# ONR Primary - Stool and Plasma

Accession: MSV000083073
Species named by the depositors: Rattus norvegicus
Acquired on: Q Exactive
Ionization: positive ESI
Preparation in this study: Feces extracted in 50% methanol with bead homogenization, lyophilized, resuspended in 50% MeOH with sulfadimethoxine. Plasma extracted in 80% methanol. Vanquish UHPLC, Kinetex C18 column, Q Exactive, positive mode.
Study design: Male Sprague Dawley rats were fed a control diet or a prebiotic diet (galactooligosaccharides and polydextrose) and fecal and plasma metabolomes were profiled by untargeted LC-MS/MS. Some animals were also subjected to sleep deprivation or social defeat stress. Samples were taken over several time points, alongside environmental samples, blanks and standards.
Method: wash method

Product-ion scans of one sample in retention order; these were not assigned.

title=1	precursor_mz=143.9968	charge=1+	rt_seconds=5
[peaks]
84.9603   70
97.0080   10
102.9707   17
116.9722   5
120.0238   7
120.9813   8
121.9665   5
122.0195   100

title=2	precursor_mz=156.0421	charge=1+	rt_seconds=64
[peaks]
72.9379   20
74.0971   13
74.9379   3
90.9482   7
113.9640   34
115.9641   10
130.0629   10
131.9745   18
133.9746   5
156.0422   100

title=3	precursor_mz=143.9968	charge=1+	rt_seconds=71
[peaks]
79.0185   5
84.9603   73
97.0079   7
102.9707   19
120.0238   8
120.9810   10
121.9666   4
122.0194   100

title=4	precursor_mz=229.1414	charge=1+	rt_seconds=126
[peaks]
52.0634   4
124.0868   6
148.0685   5
229.1413   100

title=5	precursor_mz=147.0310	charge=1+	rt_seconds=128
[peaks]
64.9281   7
119.0858   7
122.0197   5
123.9645   29
124.0151   100
130.0288   5
142.0259   13
147.0309   5

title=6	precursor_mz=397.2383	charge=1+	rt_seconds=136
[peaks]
126.0911   9
245.8479   8
272.1281   100
272.1558   13
273.1324   9
339.0453   7
379.2287   12
379.3150   9
397.2394   77

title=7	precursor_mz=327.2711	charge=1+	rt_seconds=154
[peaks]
57.0707   4
77.0060   11
95.0164   100
95.0860   5
109.1013   4
113.0273   5
118.0319   6
309.2594   4
310.3116   14
327.2759   23

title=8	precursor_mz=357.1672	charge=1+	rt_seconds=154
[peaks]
57.0707   20
67.0552   14
91.0578   46
287.0062   14
296.2948   17
331.2649   13
357.1682   100

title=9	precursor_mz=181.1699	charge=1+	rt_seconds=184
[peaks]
57.9357   7
98.9621   5
116.9722   100
139.9880   44
148.9613   4
181.1702   12

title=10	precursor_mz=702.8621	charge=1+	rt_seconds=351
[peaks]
90.9772   48
158.9640   45
226.9515   100
294.9376   4
362.9280   11

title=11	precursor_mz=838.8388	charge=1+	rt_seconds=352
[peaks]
90.9771   47
158.9645   48
226.9513   100
226.9719   9
264.1020   5
362.9253   16
430.9143   14
455.4543   6
732.6868   5
810.5978   6

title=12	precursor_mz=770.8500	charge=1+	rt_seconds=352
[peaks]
90.9772   41
158.9642   54
226.9514   100
239.1703   5
260.7542   5
362.9262   12
430.9130   6
520.1899   5
699.5601   5
741.3770   5
